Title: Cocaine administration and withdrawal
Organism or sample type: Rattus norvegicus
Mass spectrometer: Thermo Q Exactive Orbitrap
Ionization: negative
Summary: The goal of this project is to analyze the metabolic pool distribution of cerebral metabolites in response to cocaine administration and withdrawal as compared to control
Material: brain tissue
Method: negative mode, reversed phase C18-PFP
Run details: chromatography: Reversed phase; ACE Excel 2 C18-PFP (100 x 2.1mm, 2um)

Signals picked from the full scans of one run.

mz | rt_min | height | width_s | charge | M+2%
645.5 | 5.24 | 2.3e4 | 7 | - | -
863.7 | 5.24 | 2.0e4 | 2 | 1 | -
439.4 | 5.24 | 1.8e4 | 3 | - | -
627.2 | 5.24 | 1.8e4 | 1 | - | -
886.4 | 5.24 | 1.7e4 | 6 | - | -
425.2 | 5.24 | 1.6e4 | 4 | - | -
475.4 | 5.24 | 1.6e4 | 4 | - | -
706.6 | 5.24 | 1.4e4 | 2 | - | -
440.5 | 5.24 | 1.3e4 | 5 | - | -
709.4 | 5.24 | 1.2e4 | 3 | - | -
749.2 | 5.24 | 1.1e4 | 4 | - | -
486.0 | 5.24 | 1.1e4 | 5 | - | -
465.3 | 5.24 | 1.0e4 | 3 | - | -
759.9 | 5.24 | 9.5e3 | 8 | - | -
649.4 | 5.24 | 9.2e3 | 2 | - | -
654.4 | 5.24 | 9.1e3 | 4 | - | -
678.2 | 5.24 | 8.7e3 | 2 | - | -
666.7 | 5.24 | 7.6e3 | 4 | - | -
830.6 | 5.24 | 7.5e3 | 4 | - | -
926.9 | 5.24 | 7.2e3 | 4 | - | -
364.9 | 5.25 | 2.9e4 | 3 | - | -
438.9 | 5.25 | 2.9e4 | 2 | - | -
426.3 | 5.25 | 2.0e4 | 2 | - | -
321.2 | 5.25 | 1.9e4 | 2 | - | -
317.2 | 5.25 | 1.7e4 | 2 | - | -
972.0 | 5.25 | 1.6e4 | 1 | - | -
448.8 | 5.25 | 1.5e4 | 2 | - | -
604.5 | 5.25 | 1.5e4 | 3 | - | -
890.3 | 5.25 | 1.5e4 | 5 | - | -
840.0 | 5.25 | 1.4e4 | 3 | - | -
910.9 | 5.25 | 1.3e4 | 3 | 1 | -
794.1 | 5.25 | 1.1e4 | 5 | - | -
801.4 | 5.25 | 1.0e4 | 2 | - | -
693.6 | 5.25 | 1.0e4 | 3 | - | -
916.4 | 5.25 | 1.0e4 | 5 | - | -
808.6 | 5.25 | 9.9e3 | 5 | - | -
205.2 | 5.25 | 9.7e3 | 4 | - | -
514.3 | 5.25 | 9.5e3 | 4 | - | -
451.3 | 5.25 | 9.0e3 | 7 | - | -
294.5 | 5.25 | 8.6e3 | 4 | - | -
521.3 | 5.25 | 8.3e3 | 2 | - | -
467.3 | 5.25 | 8.2e3 | 2 | - | -
563.7 | 5.25 | 8.0e3 | 2 | - | -
369.3 | 5.25 | 8.0e3 | 5 | - | -
259.1 | 5.25 | 7.5e3 | 4 | - | -
824.9 | 5.25 | 7.4e3 | 5 | - | -
874.8 | 5.25 | 6.9e3 | 4 | - | -
963.3 | 5.25 | 6.8e3 | 3 | - | -
849.4 | 5.25 | 6.8e3 | 3 | - | -
868.2 | 5.25 | 6.4e3 | 6 | - | -
87.0 | 5.25 | 6.3e3 | 8 | - | -
121.0 | 5.25 | 9.8e3 | 7 | - | -
773.6 | 5.25 | 9.4e3 | 5 | - | -
888.4 | 5.25 | 9.4e3 | 2 | - | -
729.3 | 5.25 | 8.3e3 | 3 | - | -
835.7 | 5.25 | 8.0e3 | 4 | - | -
410.2 | 5.25 | 7.9e3 | 2 | - | -
418.8 | 5.25 | 7.9e3 | 4 | - | -
943.9 | 5.25 | 7.8e3 | 6 | - | -
433.4 | 5.25 | 7.7e3 | 11 | - | -
390.2 | 5.25 | 6.5e3 | 9 | - | -
415.1 | 5.26 | 2.7e4 | 4 | - | -
800.0 | 5.26 | 1.8e4 | 8 | - | -
384.4 | 5.26 | 1.7e4 | 3 | - | -
891.5 | 5.26 | 1.6e4 | 5 | - | -
660.5 | 5.26 | 1.5e4 | 5 | - | -
394.6 | 5.26 | 1.4e4 | 2 | - | -
689.6 | 5.26 | 1.3e4 | 3 | - | -
341.2 | 5.26 | 1.2e4 | 3 | - | -
230.2 | 5.26 | 1.1e4 | 2 | - | -
816.3 | 5.26 | 1.1e4 | 3 | - | -
899.4 | 5.26 | 9.9e3 | 4 | - | -
221.2 | 5.26 | 8.8e3 | 3 | - | -
482.9 | 5.26 | 8.4e3 | 2 | - | -
974.2 | 5.26 | 7.7e3 | 5 | 1 | -
821.8 | 5.26 | 7.1e3 | 2 | - | -
423.2 | 5.26 | 6.0e3 | 9 | - | -
567.3 | 5.26 | 1.9e4 | 2 | - | -
865.8 | 5.26 | 1.4e4 | 5 | - | -
993.4 | 5.26 | 1.2e4 | 2 | - | -
393.3 | 5.26 | 1.0e4 | 7 | - | -
492.2 | 5.26 | 1.0e4 | 7 | - | -
807.0 | 5.26 | 1.0e4 | 3 | - | -
511.3 | 5.26 | 9.3e3 | 3 | - | -
368.3 | 5.26 | 9.1e3 | 3 | - | -
472.2 | 5.26 | 9.0e3 | 4 | - | -
846.3 | 5.26 | 9.0e3 | 5 | - | -
882.3 | 5.26 | 8.8e3 | 2 | 1 | -
296.2 | 5.26 | 8.4e3 | 3 | - | -
925.5 | 5.26 | 8.2e3 | 2 | - | -
851.2 | 5.26 | 7.8e3 | 3 | 1 | -
966.3 | 5.26 | 7.8e3 | 3 | - | -
887.4 | 5.26 | 7.1e3 | 7 | - | -
898.9 | 5.26 | 6.4e3 | 3 | - | -
719.6 | 5.26 | 6.2e3 | 3 | - | -
893.5 | 5.26 | 6.1e3 | 8 | - | -
710.5 | 5.26 | 6.0e3 | 8 | - | -
363.2 | 5.26 | 6.0e3 | 3 | - | -
854.4 | 5.26 | 5.9e3 | 6 | - | -
309.2 | 5.27 | 2.0e4 | 2 | - | -
646.5 | 5.27 | 1.7e4 | 3 | - | -
478.7 | 5.27 | 1.6e4 | 2 | - | -
759.4 | 5.27 | 1.5e4 | 3 | - | -
372.5 | 5.27 | 1.5e4 | 2 | - | -
804.2 | 5.27 | 1.4e4 | 4 | - | -
928.2 | 5.27 | 1.4e4 | 3 | - | -
500.5 | 5.27 | 1.2e4 | 3 | - | -
405.3 | 5.27 | 8.9e3 | 6 | - | -
917.8 | 5.27 | 8.6e3 | 4 | - | -
823.7 | 5.27 | 8.4e3 | 4 | - | -
766.2 | 5.27 | 8.1e3 | 5 | - | -
841.3 | 5.27 | 7.8e3 | 2 | - | -
270.4 | 5.27 | 6.9e3 | 3 | - | -
812.3 | 5.27 | 6.1e3 | 4 | - | -
383.1 | 5.28 | 2.5e4 | 2 | - | -
848.3 | 5.28 | 1.8e4 | 4 | - | -
351.1 | 5.28 | 1.5e4 | 3 | - | -
607.2 | 5.28 | 1.4e4 | 3 | - | -
417.2 | 5.28 | 1.1e4 | 2 | - | -
885.4 | 5.28 | 9.9e3 | 6 | - | -
629.4 | 5.28 | 9.1e3 | 2 | - | -
675.3 | 5.28 | 8.5e3 | 5 | - | -
324.1 | 5.28 | 8.5e3 | 3 | - | -
542.3 | 5.28 | 3.5e4 | 2 | - | -
639.2 | 5.28 | 3.0e4 | 2 | - | -
543.3 | 5.28 | 2.2e4 | 2 | - | -
287.2 | 5.28 | 2.0e4 | 2 | - | -
517.7 | 5.28 | 1.4e4 | 3 | - | -
447.4 | 5.28 | 1.2e4 | 4 | - | -
642.5 | 5.28 | 9.9e3 | 2 | - | -
919.8 | 5.28 | 9.7e3 | 3 | - | -
183.3 | 5.28 | 9.3e3 | 3 | - | -
490.8 | 5.28 | 8.8e3 | 3 | - | -
672.6 | 5.28 | 8.5e3 | 3 | - | -
318.5 | 5.28 | 7.4e3 | 3 | - | -
798.5 | 5.28 | 6.7e3 | 3 | - | -
668.9 | 5.28 | 6.0e3 | 3 | - | -
929.1 | 5.29 | 3.4e4 | 2 | 1 | -
857.5 | 5.29 | 2.3e4 | 5 | - | -
927.1 | 5.29 | 1.9e4 | 3 | - | -
409.3 | 5.29 | 1.6e4 | 3 | - | -
656.8 | 5.29 | 1.5e4 | 3 | - | -
638.2 | 5.29 | 1.4e4 | 4 | - | -
720.6 | 5.29 | 1.2e4 | 6 | - | -
914.6 | 5.29 | 1.2e4 | 3 | - | -
792.8 | 5.29 | 1.2e4 | 3 | - | -
973.2 | 5.29 | 1.2e4 | 6 | - | -
137.0 | 5.29 | 8.3e3 | 2 | - | -
353.3 | 5.30 | 3.4e4 | 1 | - | -
470.3 | 5.30 | 3.4e4 | 1 | 1 | -
615.1 | 5.30 | 2.7e4 | 2 | - | -
682.7 | 5.30 | 2.6e4 | 4 | 1 | -
904.9 | 5.30 | 2.3e4 | 2 | - | -
637.2 | 5.30 | 1.8e4 | 3 | - | -
698.3 | 5.30 | 1.6e4 | 3 | - | -
478.4 | 5.30 | 1.5e4 | 2 | - | -
849.2 | 5.30 | 1.5e4 | 3 | - | -
884.4 | 5.30 | 1.4e4 | 3 | - | -
562.5 | 5.30 | 1.3e4 | 2 | - | -
723.8 | 5.30 | 1.2e4 | 4 | - | -
352.3 | 5.30 | 1.2e4 | 3 | - | -
810.2 | 5.30 | 1.1e4 | 5 | - | -
560.5 | 5.30 | 1.0e4 | 3 | - | -
419.4 | 5.30 | 7.7e3 | 4 | - | -
190.3 | 5.30 | 7.6e3 | 5 | - | -
761.6 | 5.30 | 7.5e3 | 3 | - | -
667.4 | 5.30 | 6.6e3 | 3 | - | -
173.1 | 5.30 | 6.5e3 | 7 | - | -
481.4 | 5.30 | 3.2e4 | 3 | - | -
873.3 | 5.30 | 1.8e4 | 3 | 1 | -
903.3 | 5.30 | 1.7e4 | 5 | - | -
880.6 | 5.30 | 1.7e4 | 3 | - | -
887.0 | 5.30 | 1.6e4 | 4 | - | -
821.4 | 5.30 | 1.6e4 | 4 | - | -
449.2 | 5.30 | 1.5e4 | 4 | - | -
982.3 | 5.30 | 1.4e4 | 2 | - | -
692.7 | 5.30 | 1.3e4 | 1 | - | -
477.3 | 5.30 | 1.3e4 | 3 | - | -
257.3 | 5.30 | 1.3e4 | 5 | - | -
459.3 | 5.30 | 1.0e4 | 4 | - | -
561.5 | 5.30 | 8.7e3 | 2 | - | -
690.9 | 5.30 | 7.0e3 | 7 | - | -
846.0 | 5.30 | 6.4e3 | 2 | - | -
861.5 | 5.31 | 3.2e4 | 5 | 1 | -
516.2 | 5.31 | 2.7e4 | 1 | - | -
858.6 | 5.31 | 2.4e4 | 1 | - | -
115.1 | 5.31 | 2.3e4 | 2 | - | -
625.3 | 5.31 | 2.0e4 | 3 | - | -
894.5 | 5.31 | 2.0e4 | 3 | - | -
654.2 | 5.31 | 1.9e4 | 3 | - | -
782.6 | 5.31 | 1.6e4 | 3 | - | -
613.3 | 5.31 | 1.2e4 | 2 | - | -
292.3 | 5.31 | 9.1e3 | 1 | - | -
883.1 | 5.31 | 8.7e3 | 3 | - | -
109.0 | 5.31 | 6.1e3 | 4 | - | -
662.1 | 5.32 | 3.0e4 | 1 | - | -
940.4 | 5.32 | 2.7e4 | 1 | 1 | -
651.2 | 5.32 | 2.7e4 | 3 | - | -
634.8 | 5.32 | 2.7e4 | 1 | - | -
748.1 | 5.32 | 2.6e4 | 1 | - | -
715.7 | 5.32 | 2.5e4 | 5 | - | -
780.1 | 5.32 | 2.2e4 | 4 | - | -
658.2 | 5.32 | 2.1e4 | 3 | - | -
545.4 | 5.32 | 1.9e4 | 2 | - | -
837.0 | 5.32 | 1.7e4 | 1 | - | -
950.3 | 5.32 | 1.7e4 | 5 | - | -
871.6 | 5.32 | 1.6e4 | 3 | - | -
622.7 | 5.32 | 1.4e4 | 3 | - | -
129.0 | 5.32 | 1.3e4 | 1 | - | -
805.2 | 5.32 | 1.3e4 | 3 | - | -
177.1 | 5.32 | 1.2e4 | 2 | - | -
322.2 | 5.32 | 1.1e4 | 3 | - | -
377.2 | 5.32 | 1.1e4 | 2 | - | -
387.4 | 5.32 | 9.3e3 | 4 | - | -
513.5 | 5.32 | 9.2e3 | 7 | - | -
187.2 | 5.32 | 9.2e3 | 3 | - | -
335.3 | 5.32 | 8.6e3 | 4 | - | -
818.1 | 5.32 | 2.6e4 | 5 | - | -
655.2 | 5.32 | 2.1e4 | 4 | - | -
623.8 | 5.32 | 2.0e4 | 3 | - | -
591.3 | 5.32 | 1.9e4 | 2 | - | -
441.3 | 5.32 | 1.9e4 | 2 | - | -
902.3 | 5.32 | 1.6e4 | 2 | - | -
358.1 | 5.32 | 1.2e4 | 3 | - | -
138.1 | 5.32 | 7.6e3 | 3 | - | -
413.0 | 5.32 | 7.2e3 | 3 | - | -
917.5 | 5.33 | 2.7e4 | 3 | - | -
674.4 | 5.33 | 2.5e4 | 3 | - | -
408.9 | 5.33 | 2.5e4 | 4 | - | -
796.1 | 5.33 | 1.1e4 | 8 | - | -
643.5 | 5.33 | 1.0e4 | 9 | - | -
706.4 | 5.33 | 9.4e3 | 3 | - | -
360.2 | 5.33 | 9.1e3 | 4 | - | -
211.3 | 5.33 | 8.6e3 | 4 | - | -
152.1 | 5.33 | 6.7e3 | 5 | - | -
817.5 | 5.34 | 3.5e4 | 2 | - | -
932.5 | 5.34 | 3.4e4 | 4 | - | -
585.4 | 5.34 | 3.3e4 | 3 | - | -
725.9 | 5.34 | 3.2e4 | 3 | - | -
636.4 | 5.34 | 3.1e4 | 3 | - | -
185.2 | 5.34 | 3.1e4 | 2 | - | -
632.2 | 5.34 | 3.0e4 | 2 | - | -
410.3 | 5.34 | 2.6e4 | 3 | - | -
807.3 | 5.34 | 2.2e4 | 3 | - | -
457.1 | 5.34 | 2.1e4 | 4 | 1 | -
373.3 | 5.34 | 2.0e4 | 3 | - | -
657.3 | 5.34 | 2.0e4 | 4 | - | -
669.4 | 5.34 | 1.9e4 | 6 | - | -
289.3 | 5.34 | 1.8e4 | 4 | - | -
566.9 | 5.34 | 1.7e4 | 4 | - | -
101.0 | 5.34 | 1.7e4 | 2 | - | -
184.2 | 5.34 | 1.6e4 | 4 | - | -
774.5 | 5.34 | 1.5e4 | 3 | 1 | -
158.2 | 5.34 | 1.4e4 | 2 | - | -
969.0 | 5.34 | 1.4e4 | 2 | - | -
650.4 | 5.34 | 1.3e4 | 5 | - | -
583.3 | 5.34 | 1.3e4 | 4 | - | -
956.1 | 5.34 | 1.2e4 | 3 | - | -
487.6 | 5.34 | 1.1e4 | 3 | - | -
511.3 | 5.34 | 1.0e4 | 2 | - | -
350.9 | 5.34 | 3.5e4 | 2 | - | -
943.5 | 5.34 | 3.3e4 | 3 | - | -
337.2 | 5.34 | 3.0e4 | 3 | - | -
534.9 | 5.34 | 2.4e4 | 2 | - | -
651.9 | 5.34 | 2.3e4 | 4 | - | -
895.2 | 5.34 | 2.3e4 | 3 | - | -
918.1 | 5.34 | 2.3e4 | 4 | - | -
690.4 | 5.34 | 2.1e4 | 3 | - | -
648.5 | 5.34 | 2.1e4 | 3 | - | -
676.9 | 5.34 | 2.0e4 | 4 | - | -
171.1 | 5.34 | 1.8e4 | 5 | - | -
792.3 | 5.34 | 1.8e4 | 5 | - | -
381.4 | 5.34 | 1.7e4 | 3 | - | -
773.6 | 5.34 | 1.6e4 | 6 | - | -
768.1 | 5.34 | 1.3e4 | 2 | - | -
885.6 | 5.34 | 1.2e4 | 2 | - | -
642.2 | 5.34 | 1.1e4 | 2 | - | -
430.1 | 5.34 | 6.1e3 | 2 | - | -
944.9 | 5.35 | 3.5e4 | 2 | - | -
892.1 | 5.35 | 2.4e4 | 5 | - | -
806.4 | 5.35 | 2.4e4 | 2 | - | -
867.7 | 5.35 | 2.3e4 | 1 | - | -
781.3 | 5.35 | 1.9e4 | 4 | - | -
661.3 | 5.35 | 1.8e4 | 3 | - | -
804.6 | 5.35 | 1.5e4 | 4 | - | -
375.1 | 5.35 | 1.1e4 | 4 | - | -
653.3 | 5.35 | 2.7e4 | 4 | - | -
965.4 | 5.35 | 1.0e4 | 2 | - | -
219.2 | 5.35 | 7.6e3 | 2 | - | -
409.4 | 5.36 | 2.4e4 | 2 | - | -
220.2 | 5.36 | 1.5e4 | 3 | - | -
849.2 | 5.36 | 1.4e4 | 3 | - | -
993.5 | 5.36 | 1.2e4 | 3 | - | -
456.2 | 5.37 | 1.6e4 | 2 | - | -
623.4 | 5.37 | 1.1e4 | 3 | - | -
473.1 | 5.37 | 3.4e4 | 3 | - | -
364.2 | 5.37 | 3.3e4 | 2 | - | -
389.2 | 5.37 | 3.2e4 | 3 | - | -
920.0 | 5.37 | 3.0e4 | 2 | - | -
420.5 | 5.37 | 2.7e4 | 3 | - | -
713.5 | 5.37 | 2.6e4 | 2 | - | -
896.0 | 5.37 | 2.3e4 | 4 | - | -
723.6 | 5.37 | 2.2e4 | 3 | - | -
361.3 | 5.37 | 2.1e4 | 3 | - | -
292.3 | 5.37 | 2.0e4 | 3 | - | -
396.6 | 5.37 | 1.7e4 | 3 | - | -
967.1 | 5.37 | 1.6e4 | 2 | - | -
678.6 | 5.37 | 1.6e4 | 2 | - | -
455.2 | 5.37 | 1.1e4 | 3 | - | -
776.7 | 5.37 | 9.8e3 | 2 | - | -
95.1 | 5.37 | 8.8e3 | 3 | - | -
353.3 | 5.38 | 3.0e4 | 7 | - | -
649.4 | 5.38 | 3.0e4 | 2 | - | -
429.2 | 5.38 | 2.7e4 | 7 | - | -
157.1 | 5.38 | 2.7e4 | 2 | - | -
334.4 | 5.38 | 2.7e4 | 2 | - | -
690.9 | 5.38 | 2.6e4 | 3 | - | -
640.7 | 5.38 | 1.9e4 | 2 | - | -
936.4 | 5.38 | 1.8e4 | 3 | - | -
379.1 | 5.38 | 1.7e4 | 2 | - | -
702.6 | 5.38 | 1.7e4 | 3 | - | -
664.1 | 5.38 | 1.6e4 | 3 | - | -
143.2 | 5.38 | 1.5e4 | 7 | - | -
441.3 | 5.38 | 1.3e4 | 2 | - | -
414.6 | 5.38 | 1.2e4 | 3 | - | -
423.5 | 5.38 | 1.1e4 | 4 | - | -
443.4 | 5.38 | 1.0e4 | 3 | - | -
419.4 | 5.38 | 9.9e3 | 3 | - | -
767.6 | 5.38 | 9.3e3 | 3 | - | -
758.7 | 5.38 | 8.6e3 | 8 | - | -
724.6 | 5.39 | 3.3e4 | 3 | - | -
918.8 | 5.39 | 3.0e4 | 3 | - | -
580.7 | 5.39 | 3.0e4 | 2 | - | -
422.9 | 5.39 | 2.8e4 | 3 | - | -
89.1 | 5.39 | 2.6e4 | 7 | - | -
391.6 | 5.39 | 2.5e4 | 3 | - | -
411.4 | 5.39 | 2.1e4 | 2 | - | -
626.3 | 5.39 | 2.1e4 | 2 | - | -
701.6 | 5.39 | 2.0e4 | 2 | - | -
885.5 | 5.39 | 1.7e4 | 2 | - | -
734.0 | 5.39 | 1.5e4 | 3 | - | -
435.5 | 5.39 | 1.4e4 | 3 | - | -
770.7 | 5.39 | 1.4e4 | 3 | - | -
472.3 | 5.39 | 1.4e4 | 2 | - | -
959.6 | 5.39 | 1.1e4 | 3 | - | -
846.2 | 5.39 | 9.8e3 | 3 | - | -
693.3 | 5.39 | 7.8e3 | 4 | - | -
543.3 | 5.39 | 7.6e3 | 3 | - | -
896.6 | 5.39 | 2.7e4 | 2 | - | -
377.0 | 5.39 | 2.6e4 | 3 | - | -
343.3 | 5.39 | 2.0e4 | 3 | - | -
797.2 | 5.39 | 1.7e4 | 5 | - | -
500.3 | 5.39 | 1.4e4 | 3 | - | -
578.5 | 5.39 | 1.1e4 | 2 | - | -
745.6 | 5.39 | 1.1e4 | 2 | - | -
802.1 | 5.39 | 1.0e4 | 3 | - | -
93.0 | 5.39 | 8.3e3 | 3 | - | -
975.2 | 5.39 | 7.8e3 | 3 | - | -
497.2 | 5.40 | 2.8e4 | 1 | - | -
670.3 | 5.40 | 2.6e4 | 3 | - | -
631.1 | 5.40 | 2.4e4 | 4 | - | -
727.1 | 5.40 | 2.3e4 | 2 | - | -
889.6 | 5.40 | 1.8e4 | 4 | - | -
869.5 | 5.40 | 1.6e4 | 2 | - | -
776.0 | 5.40 | 1.6e4 | 3 | - | -
968.5 | 5.40 | 1.2e4 | 3 | - | -
763.7 | 5.40 | 1.2e4 | 4 | - | -
633.6 | 5.40 | 1.2e4 | 4 | - | -
296.4 | 5.40 | 1.2e4 | 1 | - | -
949.7 | 5.40 | 1.1e4 | 1 | - | -
177.1 | 5.40 | 7.2e3 | 3 | - | -
413.0 | 5.41 | 3.5e4 | 2 | - | -
871.3 | 5.41 | 3.1e4 | 3 | - | -
662.2 | 5.41 | 3.1e4 | 5 | - | -
830.3 | 5.41 | 2.8e4 | 1 | - | -
817.5 | 5.41 | 2.7e4 | 3 | - | -
367.2 | 5.41 | 2.4e4 | 3 | - | -
906.3 | 5.41 | 1.9e4 | 2 | - | -
684.4 | 5.41 | 1.6e4 | 2 | - | -
836.3 | 5.41 | 1.2e4 | 4 | - | -
697.5 | 5.41 | 9.3e3 | 4 | - | -
317.3 | 5.41 | 3.3e4 | 5 | - | -
900.0 | 5.41 | 2.9e4 | 3 | - | -
681.6 | 5.41 | 2.5e4 | 4 | - | -
674.9 | 5.41 | 2.4e4 | 1 | - | -
313.3 | 5.41 | 2.3e4 | 3 | - | -
417.3 | 5.41 | 1.9e4 | 3 | - | -
318.5 | 5.41 | 1.8e4 | 3 | - | -
427.1 | 5.41 | 1.7e4 | 3 | - | -
656.8 | 5.41 | 1.6e4 | 8 | - | -
636.6 | 5.41 | 1.5e4 | 5 | - | -
529.2 | 5.41 | 1.5e4 | 2 | - | -
398.9 | 5.41 | 1.3e4 | 2 | - | -
460.7 | 5.41 | 1.1e4 | 1 | - | -
287.5 | 5.42 | 3.1e4 | 3 | - | -
459.5 | 5.42 | 2.2e4 | 4 | - | -
585.9 | 5.42 | 1.8e4 | 3 | - | -
368.5 | 5.42 | 9.9e3 | 3 | - | -
517.2 | 5.42 | 3.4e4 | 3 | - | -
864.5 | 5.42 | 2.7e4 | 4 | - | -
